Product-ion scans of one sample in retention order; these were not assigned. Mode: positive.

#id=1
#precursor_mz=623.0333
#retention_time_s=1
mass/charge  height
289.942  7
331.957  7
351.959  5
393.969  18
395.969  6
413.976  15
415.974  9
455.985  14
475.994  13
477.988  36
540.006  100
541.011  11
558.015  37
623.031  100
$$$$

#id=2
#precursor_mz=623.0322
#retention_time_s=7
mass/charge  height
329.957  4
331.954  13
351.961  5
393.968  11
413.977  11
415.975  8
455.987  18
457.991  5
475.991  12
477.990  30
540.004  84
541.009  11
558.014  24
623.033  100
$$$$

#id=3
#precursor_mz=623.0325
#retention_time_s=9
mass/charge  height
247.930  4
269.935  4
289.946  5
331.956  7
393.969  18
413.976  8
415.973  12
455.984  16
475.992  18
477.988  28
540.007  76
541.010  11
558.017  24
623.032  100
$$$$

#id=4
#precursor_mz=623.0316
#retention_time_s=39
mass/charge  height
331.955  5
351.959  5
353.959  6
393.972  12
413.980  6
415.969  7
455.989  11
475.994  20
477.990  34
494.004  5
540.004  77
541.006  13
558.017  26
623.034  100
$$$$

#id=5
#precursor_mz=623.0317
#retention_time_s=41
mass/charge  height
269.936  5
329.954  6
331.953  11
393.970  18
413.977  9
415.975  10
455.988  17
457.990  6
475.992  20
477.990  35
540.006  100
541.012  12
558.022  23
623.032  100
$$$$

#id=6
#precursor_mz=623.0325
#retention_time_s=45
mass/charge  height
289.943  7
291.939  6
351.959  6
393.969  15
413.975  12
415.971  7
455.987  16
475.995  16
477.990  36
540.007  82
541.010  11
558.017  30
559.019  7
623.033  100
$$$$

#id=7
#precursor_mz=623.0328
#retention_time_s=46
mass/charge  height
247.931  5
289.942  7
331.952  12
353.955  6
393.968  14
413.979  5
415.971  13
455.985  17
475.993  21
477.989  31
540.004  77
541.006  6
558.017  20
623.032  100
$$$$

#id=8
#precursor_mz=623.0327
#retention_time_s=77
mass/charge  height
331.960  6
351.958  8
393.970  13
413.974  11
415.972  11
455.988  13
457.989  6
475.990  16
477.989  30
540.008  76
541.005  11
558.016  28
559.017  5
623.033  100
$$$$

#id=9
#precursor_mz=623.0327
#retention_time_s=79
mass/charge  height
269.939  5
331.954  7
351.954  5
393.971  20
413.976  6
415.975  9
455.986  14
475.997  18
477.990  28
540.006  80
541.010  11
558.014  26
559.040  4
623.031  100
$$$$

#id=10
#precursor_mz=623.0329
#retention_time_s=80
mass/charge  height
289.942  6
331.954  6
351.958  6
393.973  19
413.978  16
415.972  12
455.986  17
457.987  5
475.990  16
477.989  27
540.006  80
541.008  13
558.020  28
623.032  100
$$$$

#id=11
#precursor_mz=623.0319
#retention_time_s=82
mass/charge  height
331.953  15
351.963  9
373.962  5
393.969  16
413.978  12
415.972  13
455.986  16
457.987  5
475.995  19
477.989  35
540.006  91
541.009  9
558.015  27
623.032  100
$$$$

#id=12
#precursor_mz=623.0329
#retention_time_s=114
mass/charge  height
289.944  6
329.961  6
331.956  9
391.974  5
393.971  23
413.977  14
415.972  8
455.987  16
475.991  17
477.991  27
540.007  93
541.009  13
558.019  33
623.032  100
$$$$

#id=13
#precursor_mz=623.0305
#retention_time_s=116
mass/charge  height
287.950  4
331.951  6
351.959  6
393.969  11
413.978  9
415.973  8
455.987  13
457.989  4
475.993  16
477.991  24
540.007  79
541.016  10
558.016  23
623.033  100
$$$$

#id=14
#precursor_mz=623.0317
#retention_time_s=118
mass/charge  height
291.941  7
331.954  8
351.962  6
393.972  16
413.974  12
415.974  13
455.985  19
475.990  19
477.987  29
540.003  89
541.010  8
558.018  24
559.021  7
623.032  100
$$$$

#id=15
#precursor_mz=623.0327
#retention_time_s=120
mass/charge  height
287.944  7
331.952  10
351.960  7
393.968  17
413.978  8
415.971  13
455.989  15
475.993  17
477.992  32
478.982  5
540.005  87
541.009  15
558.014  34
623.031  100
$$$$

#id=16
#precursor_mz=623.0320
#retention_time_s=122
mass/charge  height
291.940  5
351.956  6
353.958  6
393.970  17
413.977  15
415.971  12
455.987  18
457.985  6
475.996  18
477.989  27
540.005  82
541.007  8
558.018  24
623.032  100
$$$$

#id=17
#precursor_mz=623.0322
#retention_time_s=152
mass/charge  height
289.947  8
331.953  8
351.961  6
391.979  6
393.972  15
413.982  9
415.974  7
455.989  15
475.993  12
477.990  34
540.006  87
541.008  9
558.018  21
623.032  100
$$$$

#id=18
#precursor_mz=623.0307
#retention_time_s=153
mass/charge  height
289.942  11
331.952  8
354.943  4
393.971  17
413.975  12
415.972  9
455.987  12
475.994  28
477.989  37
478.992  5
540.006  87
541.011  14
558.015  32
623.032  100
$$$$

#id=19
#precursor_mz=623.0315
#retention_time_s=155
mass/charge  height
245.934  6
289.944  7
331.956  12
393.971  21
395.963  7
413.978  21
415.977  12
455.986  17
457.980  7
475.992  20
477.988  37
540.007  88
558.017  42
623.032  100
$$$$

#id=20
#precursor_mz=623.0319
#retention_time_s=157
mass/charge  height
289.943  7
331.955  9
351.961  14
393.970  21
394.968  7
413.977  12
415.974  15
455.987  23
475.994  19
477.989  26
540.006  89
541.007  15
558.017  36
623.033  100
$$$$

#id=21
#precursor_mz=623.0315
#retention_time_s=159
mass/charge  height
331.956  6
351.960  5
393.971  11
413.981  7
415.972  8
455.992  14
457.984  6
475.991  15
477.988  21
478.989  6
540.006  76
541.012  11
558.015  21
623.033  100
$$$$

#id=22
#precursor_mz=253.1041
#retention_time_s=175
mass/charge  height
123.078  7
137.096  20
139.074  6
149.095  10
159.085  9
159.117  6
179.106  6
191.071  12
203.036  7
205.085  22
215.070  15
233.079  100
234.082  14
251.090  7
$$$$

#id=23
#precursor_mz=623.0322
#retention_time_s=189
mass/charge  height
290.927  6
331.955  7
351.960  7
393.969  16
413.979  11
415.973  10
455.982  22
475.993  14
477.990  30
478.985  5
540.006  70
541.006  10
558.014  25
623.032  100
$$$$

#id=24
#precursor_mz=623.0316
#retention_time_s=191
mass/charge  height
331.953  12
333.953  8
351.959  10
352.943  7
393.971  18
413.979  11
415.968  12
455.986  23
475.992  20
477.988  33
540.009  88
541.003  10
558.017  30
623.034  100
$$$$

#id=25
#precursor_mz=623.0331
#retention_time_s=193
mass/charge  height
331.955  10
351.958  10
393.971  13
395.965  5
413.978  13
415.973  12
455.987  15
475.992  20
477.987  30
540.006  77
541.005  6
558.016  20
559.020  5
623.031  100
$$$$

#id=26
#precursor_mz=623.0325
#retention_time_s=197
mass/charge  height
245.939  4
331.954  8
393.970  14
413.977  9
415.972  9
455.991  16
457.980  5
475.994  21
477.988  29
478.998  6
540.008  81
541.009  13
558.014  25
623.031  100
$$$$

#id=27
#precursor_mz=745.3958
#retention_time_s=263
mass/charge  height
123.042  25
137.057  21
171.092  73
177.088  23
195.097  25
226.120  28
241.134  51
243.150  62
245.116  24
253.145  19
264.163  22
467.233  25
485.250  20
745.398  100
$$$$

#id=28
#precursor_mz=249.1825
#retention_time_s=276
mass/charge  height
91.055  7
95.088  7
107.085  9
119.084  7
123.078  9
124.086  10
147.079  10
191.031  6
191.070  10
203.033  5
205.086  26
215.070  14
233.080  100
234.084  8
$$$$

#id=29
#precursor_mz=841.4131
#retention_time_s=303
mass/charge  height
123.041  4
145.050  5
189.091  4
203.180  5
204.103  4
219.112  100
220.115  16
841.413  19
$$$$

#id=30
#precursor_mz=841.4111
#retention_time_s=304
mass/charge  height
123.039  6
123.081  3
137.056  4
145.048  5
189.089  6
203.183  5
209.079  3
219.112  100
220.116  15
841.411  18
$$$$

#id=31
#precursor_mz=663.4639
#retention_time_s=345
mass/charge  height
97.066  5
99.043  4
123.041  11
123.081  6
137.059  5
197.078  6
207.102  4
211.094  5
255.122  8
267.117  4
309.174  4
323.145  5
329.159  9
663.464  100
$$$$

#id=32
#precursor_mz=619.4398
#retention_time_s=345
mass/charge  height
123.041  2
123.081  2
137.056  2
209.077  2
313.164  2
331.951  2
393.972  2
413.974  2
455.987  3
475.993  2
477.986  6
540.005  10
558.018  3
619.439  100
$$$$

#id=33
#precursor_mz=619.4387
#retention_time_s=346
mass/charge  height
123.040  18
123.079  14
137.057  9
139.073  11
209.080  11
329.155  13
393.971  9
413.975  10
415.973  10
475.997  10
477.988  15
540.005  40
558.016  15
619.440  100
$$$$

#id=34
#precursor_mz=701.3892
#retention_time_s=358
mass/charge  height
123.043  19
137.058  30
197.078  19
209.075  18
209.191  90
237.185  37
253.105  18
255.120  19
255.195  52
265.180  100
266.185  18
283.190  58
293.177  54
327.198  41
$$$$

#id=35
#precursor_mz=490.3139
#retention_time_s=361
mass/charge  height
123.042  6
123.081  4
183.064  8
193.084  7
209.078  8
223.091  5
255.125  6
297.134  5
432.241  5
434.258  10
487.365  22
488.299  25
488.364  19
490.314  100
$$$$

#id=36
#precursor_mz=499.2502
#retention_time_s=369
mass/charge  height
123.041  100
137.056  47
139.075  50
179.069  59
181.083  100
195.096  72
197.080  46
209.078  67
223.094  53
236.129  44
237.109  96
254.136  48
255.120  81
499.250  56
$$$$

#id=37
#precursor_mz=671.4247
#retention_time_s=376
mass/charge  height
123.042  9
151.073  5
181.084  6
195.099  9
209.080  9
237.108  6
295.150  6
313.159  4
329.155  6
360.213  58
361.215  19
407.240  58
408.245  14
671.425  100
$$$$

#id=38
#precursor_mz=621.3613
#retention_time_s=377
mass/charge  height
123.042  2
137.055  2
181.082  2
237.109  2
475.997  2
477.990  3
519.294  4
521.306  5
522.315  3
540.007  7
558.019  2
565.302  3
619.439  4
621.362  100
$$$$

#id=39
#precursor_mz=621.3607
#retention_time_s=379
mass/charge  height
123.042  26
123.078  21
137.057  31
181.081  29
193.083  26
209.081  23
237.107  23
265.105  27
393.971  22
477.990  39
540.008  100
558.012  33
619.436  60
621.362  31
$$$$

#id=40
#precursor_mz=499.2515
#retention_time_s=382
mass/charge  height
123.040  100
137.057  48
179.106  43
181.083  69
193.082  40
195.100  48
209.077  59
223.095  49
235.134  47
237.110  52
239.122  36
255.121  51
267.125  46
497.271  50
$$$$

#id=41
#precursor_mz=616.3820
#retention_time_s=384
mass/charge  height
123.041  3
137.056  2
181.082  3
195.098  3
197.077  2
209.079  2
237.109  2
255.118  2
329.160  2
504.260  2
560.319  10
561.319  2
562.333  7
616.382  100
$$$$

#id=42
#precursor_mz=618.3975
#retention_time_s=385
mass/charge  height
123.040  9
123.080  10
137.058  14
183.063  10
195.099  13
197.082  9
209.078  19
313.158  12
329.160  15
540.004  25
560.325  10
615.459  16
616.383  100
618.398  81
$$$$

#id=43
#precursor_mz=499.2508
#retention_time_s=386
mass/charge  height
121.062  43
123.041  100
137.055  41
179.065  31
181.084  41
193.084  45
195.098  59
197.077  31
223.094  33
235.133  33
237.110  48
255.121  50
295.152  35
309.170  34
$$$$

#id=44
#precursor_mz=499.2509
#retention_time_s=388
mass/charge  height
123.041  100
123.079  36
137.055  42
177.088  36
181.084  66
193.081  44
197.080  43
209.077  43
223.094  37
237.113  59
251.127  48
253.106  38
255.120  64
311.145  40
$$$$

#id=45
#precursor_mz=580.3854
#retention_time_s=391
mass/charge  height
202.124  8
228.101  6
302.175  23
330.171  13
348.181  11
362.234  14
376.247  10
404.243  28
405.246  6
422.256  6
478.316  21
479.319  6
524.327  9
580.385  100
$$$$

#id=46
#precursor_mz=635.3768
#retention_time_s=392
mass/charge  height
123.041  29
183.063  14
193.082  11
205.084  14
209.077  13
251.091  30
293.168  16
295.152  10
329.157  20
572.396  19
575.352  10
632.415  100
633.419  48
635.374  33
$$$$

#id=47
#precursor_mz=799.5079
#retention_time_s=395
mass/charge  height
123.042  6
137.057  3
181.081  3
209.079  3
223.094  4
279.157  13
360.216  3
407.243  14
408.245  3
488.296  11
663.409  17
664.410  5
797.495  3
799.508  100
$$$$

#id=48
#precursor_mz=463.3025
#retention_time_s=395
mass/charge  height
123.042  13
123.081  10
193.084  8
197.079  7
223.099  7
251.123  7
255.124  10
277.143  11
351.175  19
352.184  10
461.248  11
461.284  9
461.356  16
463.303  100
$$$$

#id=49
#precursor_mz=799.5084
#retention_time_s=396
mass/charge  height
123.041  5
137.058  3
151.073  4
209.077  3
219.121  3
223.095  3
279.156  4
407.240  46
408.243  9
488.300  33
489.299  13
663.411  9
664.411  6
799.508  100
$$$$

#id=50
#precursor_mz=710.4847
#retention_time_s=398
mass/charge  height
284.129  82
286.144  37
302.139  73
304.154  26
312.121  32
314.138  22
330.134  100
348.145  66
358.130  22
358.200  21
376.140  99
386.197  49
394.151  28
404.208  34
$$$$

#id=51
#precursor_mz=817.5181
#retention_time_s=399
mass/charge  height
123.041  8
137.058  7
195.099  3
197.080  6
209.080  3
211.092  4
237.107  3
253.106  2
255.118  3
295.150  4
385.184  3
399.201  3
761.457  3
817.520  100
$$$$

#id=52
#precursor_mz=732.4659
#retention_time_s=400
mass/charge  height
279.158  5
329.158  3
672.449  3
674.390  7
675.388  3
676.400  4
730.451  92
732.465  100
$$$$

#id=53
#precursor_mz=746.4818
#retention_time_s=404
mass/charge  height
685.473  3
688.401  4
689.408  2
690.419  5
744.466  75
746.481  100
$$$$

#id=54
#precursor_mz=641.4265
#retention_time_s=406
mass/charge  height
187.075  35
215.070  81
219.065  37
233.081  76
243.065  40
261.076  65
263.091  51
275.128  27
279.086  54
289.143  100
307.082  68
317.139  92
363.217  28
391.213  42
$$$$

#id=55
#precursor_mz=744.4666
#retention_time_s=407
mass/charge  height
123.041  8
137.057  6
181.083  8
195.100  9
209.077  8
223.093  7
237.111  6
255.120  6
318.171  8
601.522  7
663.494  5
684.440  10
685.474  19
744.467  100
$$$$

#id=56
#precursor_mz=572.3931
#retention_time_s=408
mass/charge  height
202.123  9
220.133  6
230.119  3
248.128  17
266.139  18
267.143  3
288.120  4
348.143  4
400.246  15
460.268  19
461.271  5
512.373  14
513.376  5
572.393  100
$$$$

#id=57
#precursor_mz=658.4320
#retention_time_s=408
mass/charge  height
123.041  8
137.058  7
237.111  7
246.150  9
256.134  7
274.145  15
292.157  23
295.149  7
486.284  12
546.305  9
598.410  24
599.413  13
607.348  8
658.430  100
$$$$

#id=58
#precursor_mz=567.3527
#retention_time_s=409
mass/charge  height
123.042  48
137.055  23
181.084  21
193.083  20
197.080  20
202.122  57
209.080  20
237.109  20
248.129  100
251.127  21
266.139  69
400.243  31
460.267  31
512.374  26
$$$$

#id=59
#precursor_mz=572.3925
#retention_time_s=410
mass/charge  height
123.042  25
137.056  13
181.082  19
195.100  11
202.123  12
209.079  13
248.128  17
255.120  10
266.138  13
329.157  14
400.247  17
460.268  24
461.297  11
572.394  100
$$$$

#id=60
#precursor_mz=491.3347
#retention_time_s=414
mass/charge  height
123.040  12
123.115  11
137.056  13
193.083  18
209.078  15
235.132  12
237.113  11
265.104  10
379.209  35
488.368  22
488.417  47
489.349  29
489.417  24
491.337  100
$$$$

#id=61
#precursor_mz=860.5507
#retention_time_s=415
mass/charge  height
123.044  1
137.057  1
181.082  1
237.109  1
253.105  1
255.120  1
804.488  3
805.491  1
858.536  11
860.551  100
$$$$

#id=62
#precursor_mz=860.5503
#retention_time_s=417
mass/charge  height
802.471  1
804.486  3
805.489  1
858.535  13
860.550  100
$$$$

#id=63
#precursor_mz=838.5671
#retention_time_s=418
mass/charge  height
338.139  36
356.149  32
384.144  46
402.155  100
403.162  26
412.208  24
420.163  30
430.152  26
448.162  40
458.219  56
459.219  23
486.289  24
504.224  31
514.280  32
$$$$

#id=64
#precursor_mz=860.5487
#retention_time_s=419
mass/charge  height
415.176  6
471.238  6
527.301  5
802.469  2
804.487  3
858.535  58
860.549  100
$$$$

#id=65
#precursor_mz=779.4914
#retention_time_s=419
mass/charge  height
123.041  1
137.058  1
181.086  1
249.110  1
277.105  1
295.118  2
721.415  1
723.433  4
724.432  2
776.513  1
777.475  26
779.492  100
$$$$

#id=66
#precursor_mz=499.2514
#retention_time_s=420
mass/charge  height
123.041  100
137.056  48
179.101  28
181.083  54
195.101  66
197.076  33
235.130  32
237.110  51
251.124  27
253.105  43
255.121  49
295.150  43
309.167  31
497.236  42
$$$$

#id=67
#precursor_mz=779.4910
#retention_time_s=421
mass/charge  height
721.415  6
723.430  3
777.476  100
779.491  84
$$$$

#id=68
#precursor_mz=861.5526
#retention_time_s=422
mass/charge  height
123.041  17
137.056  11
181.084  10
195.101  7
197.077  11
209.077  9
237.108  7
255.118  8
295.151  7
311.147  9
800.524  9
858.533  25
859.534  16
861.552  100
$$$$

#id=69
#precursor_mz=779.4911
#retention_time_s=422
mass/charge  height
123.041  2
137.059  1
181.084  1
184.073  1
209.077  1
255.119  1
295.114  1
649.354  1
721.406  1
723.427  5
724.434  2
776.523  1
777.477  20
779.491  100
$$$$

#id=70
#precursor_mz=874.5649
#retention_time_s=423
mass/charge  height
123.040  3
818.504  3
872.550  82
874.563  100
$$$$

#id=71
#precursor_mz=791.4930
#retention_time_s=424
mass/charge  height
123.039  1
137.057  1
181.083  1
195.098  1
197.077  1
209.079  1
255.119  1
267.123  1
329.156  1
415.196  1
661.353  1
735.431  4
736.438  2
791.492  100
$$$$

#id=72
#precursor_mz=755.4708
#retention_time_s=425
mass/charge  height
123.040  2
137.055  2
181.084  2
184.073  11
195.101  1
209.077  2
223.092  2
255.118  2
267.118  1
397.180  1
699.409  4
700.408  2
753.452  2
755.470  100
$$$$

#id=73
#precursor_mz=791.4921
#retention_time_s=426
mass/charge  height
679.367  1
735.430  5
736.433  2
737.436  1
788.527  1
791.492  100
$$$$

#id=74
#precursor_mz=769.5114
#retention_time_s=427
mass/charge  height
269.082  27
287.092  37
305.100  25
315.086  61
333.097  100
334.101  22
343.155  23
351.108  60
371.152  30
379.103  66
389.161  65
435.165  25
445.223  67
767.472  27
$$$$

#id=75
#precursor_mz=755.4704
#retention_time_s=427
mass/charge  height
123.043  11
137.058  6
179.068  5
184.073  32
197.077  7
209.078  6
223.096  5
253.104  6
255.120  5
267.125  5
341.156  6
397.182  5
753.450  5
755.472  100
$$$$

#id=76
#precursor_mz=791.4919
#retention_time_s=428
mass/charge  height
123.040  1
137.056  1
181.082  1
195.099  1
223.092  1
255.122  1
661.356  1
728.519  1
735.430  5
736.438  2
787.518  1
788.522  4
789.535  1
791.491  100
$$$$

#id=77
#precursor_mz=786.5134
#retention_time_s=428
mass/charge  height
123.041  3
184.074  3
237.109  4
269.079  3
300.160  6
318.171  5
346.165  15
347.171  4
364.177  6
614.365  4
726.492  15
727.505  8
735.427  6
786.514  100
$$$$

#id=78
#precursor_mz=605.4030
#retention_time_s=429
mass/charge  height
123.041  17
181.081  9
195.097  8
197.079  9
207.064  14
225.075  35
237.108  9
281.136  10
490.313  15
493.279  18
545.382  12
602.439  84
603.441  53
605.403  100
$$$$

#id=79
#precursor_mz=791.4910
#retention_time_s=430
mass/charge  height
123.041  1
661.354  1
735.429  4
736.433  2
788.537  1
791.492  100
$$$$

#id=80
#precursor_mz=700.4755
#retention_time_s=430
mass/charge  height
123.041  4
137.058  3
197.080  3
209.079  4
256.134  3
274.141  5
302.136  3
320.149  17
321.152  5
528.330  8
588.352  6
640.454  12
641.456  5
700.476  100
$$$$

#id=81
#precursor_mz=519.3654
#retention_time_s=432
mass/charge  height
123.041  5
181.082  4
193.084  3
197.079  3
237.106  3
255.121  5
295.115  4
407.241  27
408.245  6
459.419  3
517.303  3
517.372  26
517.456  6
519.366  100
$$$$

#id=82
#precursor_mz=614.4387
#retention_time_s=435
mass/charge  height
123.040  9
137.056  6
181.084  8
197.078  5
209.078  5
237.109  6
295.151  6
311.148  5
313.161  4
329.158  7
390.189  5
502.313  25
503.317  9
614.439  100
$$$$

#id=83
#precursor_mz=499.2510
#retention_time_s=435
mass/charge  height
123.041  100
137.056  38
179.069  43
181.082  41
183.062  31
193.082  32
195.099  29
197.077  34
223.093  45
237.108  51
251.126  31
255.121  41
267.125  28
295.150  47
$$$$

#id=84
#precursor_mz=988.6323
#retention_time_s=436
mass/charge  height
123.041  1
932.569  1
933.568  1
986.616  12
988.632  100
$$$$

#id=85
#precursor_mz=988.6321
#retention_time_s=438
mass/charge  height
123.040  1
181.084  1
255.120  1
932.562  2
986.619  31
988.632  100
$$$$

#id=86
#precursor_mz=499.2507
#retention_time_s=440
mass/charge  height
123.042  100
137.056  46
177.089  27
179.069  46
181.083  56
183.064  29
195.100  37
209.079  46
223.095  32
237.109  45
253.104  31
253.142  26
255.122  32
267.117  28
$$$$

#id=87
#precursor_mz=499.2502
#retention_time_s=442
mass/charge  height
121.061  30
123.041  100
137.057  51
179.105  26
181.082  68
193.083  39
195.098  26
197.078  29
209.079  37
237.110  52
251.124  33
255.122  43
295.150  42
311.146  26
$$$$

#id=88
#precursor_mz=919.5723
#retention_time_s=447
mass/charge  height
123.040  1
181.086  1
197.078  1
209.078  1
253.104  1
863.509  3
864.517  1
916.605  1
917.601  1
919.573  100
$$$$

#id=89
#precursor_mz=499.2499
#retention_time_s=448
mass/charge  height
123.040  100
179.067  23
181.083  47
195.098  28
197.077  23
209.078  28
223.093  36
235.130  26
237.109  37
255.120  48
267.118  24
295.150  36
309.170  25
497.418  65
$$$$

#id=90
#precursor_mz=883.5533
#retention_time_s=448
mass/charge  height
123.041  6
137.057  4
181.085  3
195.099  3
197.076  5
207.101  3
223.093  3
237.110  6
251.086  7
369.187  3
443.227  3
827.470  3
881.529  4
883.552  100
$$$$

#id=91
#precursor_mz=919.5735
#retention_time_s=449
mass/charge  height
123.040  1
181.085  1
269.137  1
385.185  1
863.515  2
864.514  1
915.599  1
916.609  3
917.617  2
919.573  100
$$$$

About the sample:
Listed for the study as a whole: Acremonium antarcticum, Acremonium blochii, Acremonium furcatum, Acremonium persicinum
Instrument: impact HD
Preparation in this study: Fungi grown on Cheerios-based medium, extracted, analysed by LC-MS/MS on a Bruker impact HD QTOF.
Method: LC-MS/MS, Bruker impact HD
Medium: Cheerios-based medium
Data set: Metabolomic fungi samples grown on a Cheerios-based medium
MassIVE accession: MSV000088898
